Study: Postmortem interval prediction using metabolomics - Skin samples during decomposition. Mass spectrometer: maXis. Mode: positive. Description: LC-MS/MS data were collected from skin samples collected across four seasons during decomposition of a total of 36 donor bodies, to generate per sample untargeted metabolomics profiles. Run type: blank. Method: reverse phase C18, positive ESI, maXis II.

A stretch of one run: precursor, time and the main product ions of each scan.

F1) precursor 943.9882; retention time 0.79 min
strong (>30%): 943.9985
weak (<5%): 387.3105 389.2620 424.9612 432.8407 455.5182 492.8598 678.1503 786.8043 923.1796

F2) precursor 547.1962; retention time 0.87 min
strong (>30%): 337.1031
medium (5-30%): 233.0764 338.1104
weak (<5%): 234.0580 337.9771 338.0331 339.1048 428.4593

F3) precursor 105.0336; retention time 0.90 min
strong (>30%): 105.0345
medium (5-30%): 86.9637

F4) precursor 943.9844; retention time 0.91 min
strong (>30%): 943.9846
medium (5-30%): 260.9561 338.0899 496.1095 501.2397 510.8680 510.9546 565.9730 577.2523 665.8687 769.5552
weak (<5%): 507.3844 567.2515 658.9920 662.4853 901.5431

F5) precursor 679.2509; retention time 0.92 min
strong (>30%): 337.1036 365.1333
medium (5-30%): 338.1045 365.0398 366.1410
weak (<5%): 231.0383 243.0952 244.0833 265.1151 336.9887 337.2180 337.4149 337.9011 338.0550 339.1000 361.9566 365.2032 367.0889 367.1462 368.1577 370.9013 407.0357

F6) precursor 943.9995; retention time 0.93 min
strong (>30%): 943.9980
medium (5-30%): 233.0652 321.8764 331.1178 337.0854 545.0148 629.2825 635.3408 696.2329 901.9567
weak (<5%): 282.3517 556.7968 576.9337 606.9064 877.2451 895.3185 913.9501 932.3116 932.7304

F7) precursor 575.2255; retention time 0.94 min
strong (>30%): 261.1068 337.1009 365.1317
medium (5-30%): 233.0709 338.1072 365.0563 366.1461
weak (<5%): 105.0342 195.0478 234.0426 234.0773 259.0938 261.0187 262.0930 283.0312 301.1219 337.0035 337.0256 339.0948 367.1020 367.1197 367.1444

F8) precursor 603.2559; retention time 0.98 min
strong (>30%): 261.1099 365.1318
medium (5-30%): 227.9232 233.0738 262.0733 262.1158 263.1028 285.0519 290.1536 292.0987 295.0461 337.0995 365.0222 365.2706 366.0900 366.1231 366.1577 367.1463 368.1236 392.0096 409.0552 567.1321

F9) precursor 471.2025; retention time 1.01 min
strong (>30%): 233.0748 261.1092
medium (5-30%): 181.0683 234.0820 259.0801 262.1121 263.1099 283.0179 303.0180
weak (<5%): 109.1025 158.2038 233.0206 233.0407 260.7741 260.8760 270.1530 273.1850 301.1077 338.1134 403.2000 451.1663 469.1617

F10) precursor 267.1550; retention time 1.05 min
strong (>30%): 267.1588
medium (5-30%): 105.0256 139.0890 141.0927 163.0810 163.1355 191.0623 207.0373 211.1715 245.1239 265.1394 265.1692
weak (<5%): 251.8722

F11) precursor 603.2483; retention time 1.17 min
strong (>30%): 261.1054 365.1284
medium (5-30%): 217.0627 233.0795 259.0846 261.0630 283.9424 290.9514 291.1790 337.0547 337.1053 363.1768 365.0114 366.1265 366.1393 367.1017 408.0374 601.1339 601.2951
weak (<5%): 262.1188 366.0709 367.1335

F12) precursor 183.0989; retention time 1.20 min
strong (>30%): 159.9688 183.1016
medium (5-30%): 97.9665 122.0358 131.9683 141.9581 155.0784 165.0814 166.0862 177.9507

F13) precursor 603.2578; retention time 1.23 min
strong (>30%): 365.1331
medium (5-30%): 233.0870 261.0436 261.1100 262.1087 337.1014 365.0415 365.0722 366.1384 367.1290
weak (<5%): 194.0643 253.1473 291.0022 306.1304 311.0637 339.2130 353.0781 366.0565 395.0502 410.0542 557.1785 593.5094

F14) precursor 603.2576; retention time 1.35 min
strong (>30%): 365.1336
medium (5-30%): 234.0475 261.1092 262.1000 271.0395 281.1352 285.0702 289.1308 337.0658 337.1070 338.0469 338.1126 339.2147 366.1288 393.2974 409.0540 476.9271
weak (<5%): 198.0151 233.0831 319.1951 340.2179 348.8258

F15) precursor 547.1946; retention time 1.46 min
strong (>30%): 337.1039
medium (5-30%): 233.0776 338.1071
weak (<5%): 234.0866 339.1121 365.1527

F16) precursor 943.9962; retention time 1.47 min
strong (>30%): 943.9909
medium (5-30%): 310.7980 365.0240 622.9402 739.9921
weak (<5%): 84.0312 238.7310 306.8680 368.9791 431.9165 454.8928 480.4952 621.9158 790.9852 851.8248 901.9371

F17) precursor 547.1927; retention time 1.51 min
strong (>30%): 337.1033
medium (5-30%): 233.0779 338.1042
weak (<5%): 233.0131 234.0820 336.9898 339.1090

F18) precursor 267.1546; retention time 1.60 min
strong (>30%): 107.0397 113.1174 209.0335 231.1411 249.1285 265.2574

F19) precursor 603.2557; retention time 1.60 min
strong (>30%): 261.1053 365.1360
medium (5-30%): 105.0359 203.0145 237.0681 259.1018 262.1221 283.2555 291.1282 313.1922 319.1472 337.0573 337.1072 338.0935 355.1982 359.2379 366.1222 367.0954 395.0339 457.3582 559.3400
weak (<5%): 265.1481

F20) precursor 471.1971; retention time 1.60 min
strong (>30%): 233.0783 261.1080
medium (5-30%): 233.0309 234.0659 261.0217 261.9561 262.1079 285.9307 377.0883 401.1010
weak (<5%): 260.9525 262.0218 263.0851 264.1738 337.0739 337.1110

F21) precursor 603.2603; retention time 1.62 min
strong (>30%): 261.1094 365.1356
medium (5-30%): 243.0999 262.1128 337.1048 338.1012 339.0126 339.2147 365.0198 366.0953 366.1364 367.1317 409.0614 426.0196 536.0054
weak (<5%): 178.9747 220.9651 341.1284 395.0812 428.0279 585.5330 600.2057

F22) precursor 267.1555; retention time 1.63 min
strong (>30%): 267.1548
medium (5-30%): 95.0886 127.0729 161.9976 163.0754 169.0491 231.1427 249.1160 250.1937 251.1751 265.1048 265.1324 265.2162 265.2538
weak (<5%): 247.2267

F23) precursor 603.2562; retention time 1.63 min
strong (>30%): 261.1116 365.1366 366.1423
medium (5-30%): 161.9898 196.9681 233.0675 262.1136 287.1537 289.1437 290.9831 291.1536 337.0742 337.1152 365.0618 366.0924 367.1405 407.0398 409.0615 409.1338 425.0152 473.1692
weak (<5%): 154.8729

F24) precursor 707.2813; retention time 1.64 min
strong (>30%): 365.1359
medium (5-30%): 339.1168 365.0495 366.0981 366.1282 367.1497
weak (<5%): 244.0733 255.0348 267.0177 337.1052 338.1089 382.8803 393.2540 407.0608 408.0349 409.0338 409.0565 409.7490 450.2195 551.1100 607.9976 610.3123

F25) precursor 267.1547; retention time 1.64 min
strong (>30%): 267.1577
medium (5-30%): 149.1061 181.1582 197.0156 209.1279 212.9952 215.0183 217.0146 223.2044 244.0605 245.0360 245.0473 247.0949 249.1371 265.2444

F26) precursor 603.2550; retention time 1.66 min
strong (>30%): 365.1342
medium (5-30%): 261.1068 291.1628 337.1128 366.1378 367.1331 405.0085
weak (<5%): 179.0082 262.1235 291.0546 292.0486 334.8935 337.2194 339.2001 339.2284 357.1732 357.2074 371.0729 395.0280 416.9497 417.0684 451.0604

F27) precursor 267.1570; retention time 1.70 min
strong (>30%): 267.1575
medium (5-30%): 101.0639 197.0136 209.1155 214.9864 215.0174 215.0645 222.0767 231.1780 245.0495 247.2361 248.9860 249.1290 251.1989 265.1423

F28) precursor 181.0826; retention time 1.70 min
strong (>30%): 181.0812
medium (5-30%): 98.0104 105.0116 141.9594 155.0317 157.9665 159.9726 163.1344
weak (<5%): 176.9666

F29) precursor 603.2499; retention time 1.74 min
strong (>30%): 365.1346
medium (5-30%): 164.9721 233.0763 261.1003 262.1073 285.1281 337.0821 365.0250 365.0519 366.1325 372.9976 393.3000 404.9280 409.0646
weak (<5%): 197.0366 247.0729 261.0471 265.1315 336.9685 337.2095 366.0227 431.9456

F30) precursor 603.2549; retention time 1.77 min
strong (>30%): 261.1055 365.1343
medium (5-30%): 216.0150 263.1220 337.1149 366.0157 366.1312 367.1480 410.0716
weak (<5%): 165.9492 187.0181 227.0271 267.1577 273.0157 291.1291 337.0876 377.2070 391.0322 409.0325 409.0682 418.9545 419.1517

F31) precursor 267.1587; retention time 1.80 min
strong (>30%): 95.0850 109.0287 153.0965 185.1342 195.1209 215.0308 248.2421 249.1628 251.1724

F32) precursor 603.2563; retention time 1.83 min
strong (>30%): 365.1384
medium (5-30%): 208.9428 261.1084 262.1179 301.0663 337.1102 340.2225 365.0782 366.0450 366.1416 372.9739 393.0004 408.0343 408.9896
weak (<5%): 216.0248 292.0267 321.2174 341.1157 366.0829 368.1016 368.1636 601.1208

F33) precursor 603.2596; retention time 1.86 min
strong (>30%): 261.1063 365.1414
medium (5-30%): 149.0607 267.0558 291.1382 337.0559 337.0802 337.1113 366.1278 407.0642 408.0714 409.0634 411.0445
weak (<5%): 182.9718 217.0171 314.0344 338.1082 339.2230 366.0541 367.1486 541.2109 601.1974

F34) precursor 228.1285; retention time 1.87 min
strong (>30%): 105.0343 149.0558 211.0964
medium (5-30%): 95.0765 127.1140 130.0987 150.0700 165.0096 176.9914 193.1076 193.1300 203.0547 204.9646 206.9430 209.0710 210.1428 211.0097 211.1404 212.0934
weak (<5%): 151.0778

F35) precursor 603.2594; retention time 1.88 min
strong (>30%): 261.1065 365.1393
medium (5-30%): 261.0406 262.0831 262.1041 262.1222 323.1852 337.1020 338.1070 339.2144 366.1145 366.1426 391.0572 393.3059 407.0640 563.1533
weak (<5%): 160.9862 245.0683 262.0551 263.0968 364.9620 569.2216

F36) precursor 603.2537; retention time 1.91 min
strong (>30%): 261.1088 365.1357
medium (5-30%): 229.9037 250.0386 257.0632 258.1682 261.1404 262.1082 267.0464 268.0361 287.1258 290.1304 337.1065 338.1112 339.2068 347.0145 357.2346 366.1084 366.1344 367.1496 395.0464 409.0384

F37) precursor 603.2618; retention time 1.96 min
strong (>30%): 365.1319 366.1307
medium (5-30%): 95.0701 160.9833 161.1342 233.0771 237.0602 261.0478 261.1017 278.0710 291.1570 315.1540 321.2206 337.1010 339.2177 365.0150 366.2636 367.1412 390.0595 393.1641 409.0502 410.0662

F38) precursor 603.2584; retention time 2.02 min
strong (>30%): 365.1318 366.1381
medium (5-30%): 233.0801 261.0733 261.1066 261.1240 262.1075 263.0737 263.1170 291.0330 293.1268 337.1061 340.2254 363.2312 365.0434 366.0812 367.1499 380.1093 409.0392 431.0945 600.1078 601.3205

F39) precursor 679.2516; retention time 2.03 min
strong (>30%): 337.1046 365.1347
medium (5-30%): 338.1040 366.1389
weak (<5%): 197.0196 243.0977 337.0160 339.1119 357.2394 365.0282 366.0287 367.1156 367.1460

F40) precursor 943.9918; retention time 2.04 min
strong (>30%): 944.0027
medium (5-30%): 337.0548 368.9774 389.9115 454.9339 554.0010 587.1149 903.0158
weak (<5%): 171.1626 259.1271 363.0036 365.1166 371.9664 429.0067 491.2422 551.2159 641.0075 699.1389 855.1214 912.0685 940.4591 940.9368

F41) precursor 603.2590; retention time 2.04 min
strong (>30%): 261.1120 365.1371 366.1369
medium (5-30%): 163.0762 216.0198 261.0455 262.1012 267.0576 277.0970 337.0994 339.2280 364.9997 365.0217 365.1846 366.0972 389.0737 395.0592 409.0325
weak (<5%): 259.0779 291.0363 390.9791 601.1403

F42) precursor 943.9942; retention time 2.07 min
strong (>30%): 944.0045
medium (5-30%): 312.9335 337.1059 424.4913 480.4866 498.1228 758.1314 940.9537
weak (<5%): 367.1284 394.0430 422.8829 484.0851 672.9807 770.0023 789.8788 789.9141 863.7249 873.6923 901.9532 902.0525 939.4945 942.2873

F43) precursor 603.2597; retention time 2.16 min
strong (>30%): 261.1049 365.1340 366.1371
medium (5-30%): 218.0167 219.0189 259.1110 261.0621 261.1442 262.0584 262.1180 265.1342 267.0279 304.1181 328.9766 337.0973 337.2001 339.1719 339.2186 347.0692 365.0949 366.0509
weak (<5%): 267.0497

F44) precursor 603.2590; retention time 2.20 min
strong (>30%): 261.1098 365.1369 366.1378
medium (5-30%): 171.0367 215.0221 233.0744 243.0934 261.0450 265.1425 290.0338 291.1709 310.9059 311.0377 319.1860 337.0958 390.9876 392.0410 395.0468 399.0694 407.0025 411.0603 454.9445

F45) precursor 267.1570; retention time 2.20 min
strong (>30%): 136.0556 137.0868 221.0694 245.0238 247.2355 249.1198 263.0758 265.2311
medium (5-30%): 197.1335 209.1009 239.0681

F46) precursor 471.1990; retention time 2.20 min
strong (>30%): 233.0753 261.1097
medium (5-30%): 209.9217 234.0784 252.2558 261.0501 262.1024 263.1238 266.8828 275.0728 327.2449 337.1172 349.1495 403.1771 442.1856
weak (<5%): 105.0144 233.1343 234.1835 249.0501 261.9324

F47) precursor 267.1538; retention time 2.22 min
strong (>30%): 86.9515 91.0602 95.0871 99.1125 105.0311 109.0973 125.0684 195.1312 249.1363 255.0590 263.0901 265.1859

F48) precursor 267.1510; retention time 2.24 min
strong (>30%): 267.1512
medium (5-30%): 97.1012 107.0797 137.0845 155.1023 167.1128 179.0085 221.0699 223.1401 227.0615 248.0389 248.2467 249.1533
weak (<5%): 265.1129

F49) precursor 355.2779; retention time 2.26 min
strong (>30%): 105.0234 163.0613 355.2753
medium (5-30%): 163.0770 196.1095 217.1029 231.1063 286.0717 297.0643 317.0644 335.1230 344.0549
weak (<5%): 337.0235

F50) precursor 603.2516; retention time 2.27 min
strong (>30%): 365.1354
medium (5-30%): 261.1079 337.1120 357.2280 365.0691 366.1405 371.0493 409.0485 410.0653 512.1717
weak (<5%): 217.0813 233.0649 261.0662 262.1116 285.0678 337.0626 355.1322 367.0825 399.0536 408.0773 554.8005 569.1896

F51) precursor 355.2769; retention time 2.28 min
strong (>30%): 105.0293 163.0826 171.1352 217.0835 222.0494 222.9486 230.1345 295.0215 308.9502 311.1922
medium (5-30%): 220.8993 293.7866 317.1064 333.6845 343.0562

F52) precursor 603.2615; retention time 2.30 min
strong (>30%): 365.1376 366.1367
medium (5-30%): 105.0315 197.0189 233.0879 243.0872 255.0885 261.1102 262.1062 302.9533 337.0969 339.2030 364.9900 365.0753 366.0694 389.0202 392.2520 409.0339 554.6616 601.1431
weak (<5%): 408.0560 511.0143

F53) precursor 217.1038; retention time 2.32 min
strong (>30%): 105.0350
medium (5-30%): 105.0139 126.0973 160.9852 165.0849 178.9953 199.1013 201.1044 215.0088 215.0298

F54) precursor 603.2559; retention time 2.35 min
strong (>30%): 261.1109 365.1365
medium (5-30%): 152.9160 261.0681 337.0693 337.1024 365.0672 366.1351 407.0806 409.0481 409.0757
weak (<5%): 231.0479 243.1040 263.1168 285.0691 292.1256 312.9777 358.1771 366.2132 367.1508 391.0023 407.0364

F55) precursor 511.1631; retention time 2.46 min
strong (>30%): 233.0784 301.0665
medium (5-30%): 233.0134 234.0629 234.0844 283.0043 302.0760 353.0685 405.0656 443.0955 509.3147
weak (<5%): 114.8684 209.0437 234.0386 235.0788 247.2183 301.9960 303.0620 318.9686 319.0999 337.1165 371.0854

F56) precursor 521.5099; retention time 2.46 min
strong (>30%): 105.0382 337.1172 507.4973
medium (5-30%): 149.0309 150.9682 245.9154 248.9163 270.9170 281.0261 312.0394 337.0676 338.1013 339.2244 343.9180 357.8738 358.2171 362.0808 364.2147 367.1439 424.4982 434.9504 451.4516

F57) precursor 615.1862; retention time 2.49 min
strong (>30%): 337.1080
medium (5-30%): 149.0569 234.0845 267.0403 283.0182 285.0367 294.0930 314.1179 337.0280 337.0486 337.9983 338.0818 338.1109 339.0832 359.0629 365.0877 365.1559 387.0607 402.9963 458.9257 524.9924 583.1898

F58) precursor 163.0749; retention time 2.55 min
strong (>30%): 105.0347 163.0722
weak (<5%): 144.0070

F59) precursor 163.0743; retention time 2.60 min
strong (>30%): 163.0730
medium (5-30%): 105.0320 106.0402 108.5412
weak (<5%): 105.4348

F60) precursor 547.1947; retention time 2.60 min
strong (>30%): 337.1037
medium (5-30%): 233.0775 338.1072
weak (<5%): 234.0749 336.9753
